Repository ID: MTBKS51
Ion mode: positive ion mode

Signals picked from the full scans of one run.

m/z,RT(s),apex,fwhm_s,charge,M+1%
396.012,291,4.9e1,5,-,-
527.085,292,1.2e2,4,-,-
619.060,292,9.6e1,4,-,-
413.009,292,8.0e1,5,-,-
707.106,292,4.1e1,4,-,-
363.064,292,1.5e2,4,-,-
379.034,292,1.5e2,5,-,-
719.087,292,1.4e2,5,-,-
513.085,292,1.4e2,4,-,-
1073.127,292,1.4e2,3,-,-
1038.237,292,1.2e2,3,1,54
1079.133,292,1.1e2,3,1,53
545.118,292,1.1e2,4,1,39
665.118,292,9.1e1,4,-,-
739.060,292,8.8e1,4,1,35
373.071,292,7.9e1,3,-,-
1387.239,292,7.4e1,3,-,-
369.090,292,7.2e1,3,-,-
412.003,292,6.8e1,5,-,-
696.146,292,6.3e1,4,-,-
700.619,292,5.6e1,3,-,-
589.094,292,5.4e1,4,-,-
226.082,292,5.3e1,2,-,-
664.108,292,5.3e1,2,-,-
1362.287,292,4.8e1,2,-,-
1075.619,292,4.5e1,3,-,-
437.032,292,4.3e1,4,-,-
1378.318,292,4.1e1,2,-,-
383.101,293,1.5e2,4,1,27
700.136,293,1.3e2,4,-,-
1019.194,293,1.3e2,3,-,-
1059.122,293,1.3e2,4,-,-
503.107,293,1.0e2,3,-,-
531.104,293,9.5e1,4,-,-
1021.202,293,9.0e1,3,-,-
355.062,293,8.3e1,4,-,-
1399.181,293,8.2e1,3,1,65
634.094,293,7.0e1,3,-,-
601.051,293,6.0e1,4,-,-
372.125,293,5.9e1,3,-,-
